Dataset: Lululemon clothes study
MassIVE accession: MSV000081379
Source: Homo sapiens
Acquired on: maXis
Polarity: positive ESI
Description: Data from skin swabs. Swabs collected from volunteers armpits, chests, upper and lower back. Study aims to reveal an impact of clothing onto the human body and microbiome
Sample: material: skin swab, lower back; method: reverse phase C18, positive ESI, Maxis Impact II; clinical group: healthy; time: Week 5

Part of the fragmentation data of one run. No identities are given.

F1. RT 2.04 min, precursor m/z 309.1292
120.9468 7
133.0880 10
135.0781 6
159.0720 7
211.0507 7
234.0589 10
240.1118 12
249.1412 5
250.9141 10
251.1349 6
255.9581 8
267.0519 11
283.1495 4
284.9182 17
286.0724 6
287.0467 7
290.0507 6
291.0419 7
292.9305 9
309.1309 100

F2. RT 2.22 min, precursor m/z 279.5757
95.0842 15
98.9780 20
111.0043 15
115.0373 17
140.9855 28
167.0797 15
169.0134 25
178.0609 17
178.0874 14
182.9936 19
185.0808 15
189.0435 15
193.0402 20
202.0413 24
204.0544 23
204.9560 18
211.0622 21
221.0137 15
227.0197 15
230.0091 23
233.0089 16
244.0406 19
259.0741 26
262.0377 27
268.0721 100
269.0701 18
277.0766 15
278.0753 20

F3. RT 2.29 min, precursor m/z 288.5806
98.9759 21
116.9871 24
157.0874 26
166.0618 22
166.9999 26
167.0385 26
170.9919 29
173.0213 21
174.9862 21
185.0787 100
200.9782 26
211.0621 26
219.0197 22
219.0669 31
223.0509 24
235.1232 22
237.0418 20
240.1055 30
243.0441 22
244.0592 26
249.0216 34
253.0414 23
258.0394 22
259.0481 20
268.0707 93
269.0732 26
277.0803 68
279.0857 22

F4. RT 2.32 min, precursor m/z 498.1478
97.1065 43
168.0771 57
185.0853 80
209.0789 48
227.0853 41
237.0108 41
251.1237 100
254.8405 43
265.1250 55
266.0662 41
269.1317 54
276.0925 39
281.1495 41
283.1482 55
283.1699 41
295.1017 45
317.0799 55
317.1189 50
318.8803 61
325.0838 61
337.0263 48
337.1067 39
347.1409 48
370.8830 41
385.1818 52
394.2554 50
403.2186 46
406.0709 41

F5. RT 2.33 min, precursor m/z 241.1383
96.0809 24
127.0781 16
181.0493 20
181.0788 13
196.9442 18
207.1339 20
219.0135 23
223.1293 22
230.9217 24
237.7749 5
241.1389 100

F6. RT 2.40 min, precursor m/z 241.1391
105.0294 22
123.0827 17
140.9949 11
152.9555 30
180.1423 13
195.0597 20
195.9815 25
206.1265 13
241.1398 100

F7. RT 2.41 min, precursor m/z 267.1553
105.0355 13
169.1117 15
183.0945 10
194.0264 14
205.0786 18
209.1252 9
221.0373 8
236.0708 27
239.0205 14
249.1136 17
249.1819 12
265.1119 16
267.1586 100

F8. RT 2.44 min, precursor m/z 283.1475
114.0441 12
123.0827 19
131.0967 18
132.0195 20
143.0360 18
156.1269 22
167.1415 29
189.1065 18
207.1027 15
222.1164 13
222.8680 18
224.0856 24
224.1154 6
225.1033 13
231.1370 24
241.0136 13
247.1365 11
254.9935 10
259.0303 18
261.0586 16
265.1336 20
277.0323 16
281.1269 42
283.1466 100

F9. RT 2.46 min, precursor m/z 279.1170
99.0434 27
115.0800 21
116.0327 14
123.0806 19
143.0146 24
181.0818 28
196.0429 13
219.0935 29
235.1264 19
243.1268 22
257.0329 15
261.1294 17
263.0897 9
263.1317 30
279.1179 100

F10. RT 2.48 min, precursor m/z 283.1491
164.9831 7
213.0689 7
230.9249 6
245.8950 7
247.1301 8
248.1329 6
265.1458 20
266.1444 6
267.0614 6
267.7811 6
277.0864 6
281.1338 7
283.1523 100

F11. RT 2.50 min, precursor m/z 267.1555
129.0727 39
153.0637 54
167.0769 26
187.0742 16
187.0945 28
203.2514 19
222.1191 16
227.1093 32
237.9346 24
248.9301 27
249.1140 32
251.1849 34
267.1537 100

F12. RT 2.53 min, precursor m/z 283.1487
95.0490 18
98.9757 16
99.0430 19
134.9920 14
163.0673 15
176.0570 15
177.0095 14
179.0662 14
183.0536 16
194.0620 15
197.0697 17
199.1159 16
227.0730 36
232.0698 13
234.0794 17
235.0616 14
236.0825 31
247.1327 24
251.0860 28
252.0913 20
253.0661 16
260.0885 17
260.1191 14
263.0921 17
263.1147 19
265.0987 13
265.1427 24
283.1513 100

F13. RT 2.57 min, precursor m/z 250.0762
84.9641 12
87.0417 17
98.0293 12
107.0483 31
151.0307 12
152.9876 12
158.9967 17
163.0551 18
175.0549 11
184.0633 18
191.0807 16
193.0617 14
194.0709 14
201.0009 10
201.0207 25
203.0560 13
203.1042 14
208.0468 22
211.0304 12
214.9219 9
219.0133 18
226.1085 13
232.0918 12
234.0162 11
235.1539 14
240.0624 15
241.0756 10
250.0761 100

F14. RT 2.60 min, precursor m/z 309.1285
116.0714 19
145.0965 16
151.0944 25
157.0890 11
162.9967 12
209.1398 15
239.0915 13
251.9973 11
254.0786 16
254.1453 20
281.0857 20
299.1013 16
307.0894 15
307.1138 17
307.1417 16
309.1299 100

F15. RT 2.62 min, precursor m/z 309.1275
101.0592 17
102.1210 13
117.0883 15
156.8916 12
181.0441 15
208.1069 12
210.8798 10
217.0260 29
233.0573 14
235.0926 27
248.8927 24
251.1215 16
253.1015 16
253.1395 9
267.1590 12
273.0634 9
274.0878 15
274.1966 20
289.1454 15
289.9961 10
290.0537 11
291.1333 15
293.2166 14
294.9788 17
298.0858 24
307.0366 8
307.1614 12
309.1318 100

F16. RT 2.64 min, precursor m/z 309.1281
149.0546 7
150.9962 7
151.0280 11
154.1250 8
191.0666 7
195.0178 8
221.0874 10
225.0911 10
233.1119 8
233.1483 11
256.8792 8
266.1474 5
272.0637 11
277.0232 6
277.0563 10
293.1618 8
296.0912 8
305.0865 8
306.1925 4
307.1102 9
307.1566 9
309.1322 100

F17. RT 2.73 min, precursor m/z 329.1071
98.9726 24
123.0430 30
135.0063 25
144.0644 17
156.0274 21
158.9951 21
167.0668 30
177.0011 19
181.0469 21
184.0713 19
193.0457 23
197.0843 18
205.0839 20
207.1056 21
211.0806 25
233.0757 23
237.0787 19
239.0729 49
249.1165 27
251.0875 19
263.0735 19
271.0486 31
277.0904 18
291.1403 19
297.1378 18
299.0426 20
320.1011 100
329.1078 29

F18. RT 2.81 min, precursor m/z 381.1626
139.0487 10
184.0820 9
186.0461 10
205.0813 13
229.0253 9
230.0874 9
234.0464 12
242.0534 14
255.1577 11
265.0863 14
283.0587 11
290.8921 9
311.1821 11
317.1368 15
319.1525 12
327.0799 9
327.1411 9
337.1801 9
345.1412 37
346.1465 16
352.1530 13
362.7440 9
363.0665 9
363.1581 44
363.2259 11
364.1546 12
365.2327 10
381.1661 100

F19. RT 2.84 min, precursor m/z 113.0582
112.8730 5
113.0600 100
113.0932 14
113.1525 11

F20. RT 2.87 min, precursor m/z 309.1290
99.0435 16
137.0597 28
139.0322 17
141.0850 15
167.0464 18
168.1163 30
170.9921 19
175.1472 17
177.0579 21
181.0487 65
182.0496 24
205.1187 16
215.9744 16
237.1648 17
240.0904 24
246.1578 20
261.0782 16
263.1093 19
271.0765 24
273.1527 16
274.0059 18
279.0262 33
286.0676 24
291.0726 17
299.0774 18
307.0511 16
307.1519 21
309.1306 100

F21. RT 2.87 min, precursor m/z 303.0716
79.0551 34
113.0550 18
116.9872 22
128.9803 15
149.0574 16
152.0433 20
155.0242 16
165.9723 14
166.0082 17
181.0530 100
182.0587 18
191.0561 18
201.0082 17
207.0198 22
219.0112 14
221.0110 19
225.0378 15
229.0058 31
237.1954 16
270.0463 38
275.0287 21
276.0502 15
279.0636 26
286.0962 15
287.1485 18
288.0633 26
297.0557 15
301.1197 14

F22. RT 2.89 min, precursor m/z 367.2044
139.0509 22
151.0381 28
181.0470 16
183.0704 20
212.0616 26
218.1219 20
218.1425 18
221.0731 20
221.1264 16
233.0819 25
236.1403 100
237.0175 17
238.0396 26
239.0361 20
243.0276 18
249.1067 16
287.1142 23
311.1143 18
329.0787 19
333.1264 16
342.1722 21
349.2005 25
351.1750 25
351.2198 18
361.1911 20
365.1341 22
365.1702 21
365.2157 22

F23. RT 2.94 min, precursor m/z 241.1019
162.0623 22
183.0730 17
191.0670 20
207.1056 13
207.1343 17
208.0956 29
223.1654 13
231.0856 27
232.0189 15
233.8517 14
239.1438 22
241.1055 100

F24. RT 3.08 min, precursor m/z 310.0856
85.0980 25
99.0472 33
107.0534 25
110.9748 32
131.0806 30
145.0435 27
161.0598 27
194.0375 34
198.9618 28
198.9815 30
199.0798 38
205.0243 25
205.0813 25
205.9864 24
206.0807 26
222.0748 38
223.0939 24
226.0094 23
229.0193 23
237.0286 34
245.0962 24
263.1133 41
264.0886 34
278.0452 31
281.0853 31
297.0689 26
308.1516 24
310.0888 100

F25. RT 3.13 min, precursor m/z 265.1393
83.0421 10
97.0675 8
101.0593 7
111.0778 6
113.0616 9
154.0289 5
165.0959 6
167.0695 5
183.0973 6
191.1001 8
197.1068 5
202.0923 8
205.0417 5
209.1211 13
210.0595 6
211.0073 7
214.1053 6
219.0494 6
221.0701 5
229.1281 5
231.0524 5
235.0868 6
248.1521 5
249.1510 10
254.0627 9
262.0669 5
263.0931 6
265.1414 100

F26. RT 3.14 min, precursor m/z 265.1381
81.0704 5
91.0556 4
107.0885 5
129.0525 4
145.0604 5
158.9941 4
167.0900 4
172.0508 3
173.0580 5
179.0800 4
185.9077 5
190.0593 3
191.0696 4
205.0130 5
205.0871 5
209.1195 4
213.0341 5
217.0584 7
223.1029 5
225.0346 5
231.1490 4
235.0988 4
247.0864 4
247.1603 4
249.1096 4
249.1464 5
252.1172 5
265.1414 100

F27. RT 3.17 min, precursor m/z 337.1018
152.1019 20
167.1130 22
196.9863 12
204.0245 13
207.1398 14
221.1586 20
233.1241 21
235.1047 4
236.0860 12
242.0998 17
244.1648 16
264.0755 17
269.9885 20
275.0513 14
275.2032 14
276.1297 14
277.0995 11
280.0844 14
289.0370 14
293.0664 15
298.9218 18
318.1376 12
321.1605 13
335.1490 12
335.1822 17
337.1057 100

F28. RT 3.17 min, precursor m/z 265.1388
101.0631 18
118.0967 21
173.0500 30
179.0692 18
185.1182 18
191.0695 27
205.0784 17
209.0617 39
209.1193 21
218.0716 25
222.1578 28
223.0967 18
225.0911 24
227.0764 13
247.0893 19
247.1258 21
249.1534 28
265.1391 100

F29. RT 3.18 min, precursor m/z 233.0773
156.1417 18
193.0760 18
205.1012 29
207.1340 18
216.1378 15
221.1082 29
227.9566 29
233.0770 100

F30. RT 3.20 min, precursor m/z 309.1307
99.0809 18
101.0591 11
112.9280 10
113.0589 19
114.0610 13
115.1098 12
121.0386 29
151.0966 11
153.1057 17
174.0311 11
184.1008 12
187.1233 11
221.1142 12
223.1651 12
241.0690 14
259.0575 20
263.1012 14
271.1088 15
273.1162 15
273.1766 14
285.9339 15
290.1893 12
291.1312 100
292.1368 17
293.1141 19
293.1414 10
293.1721 21
307.1553 37
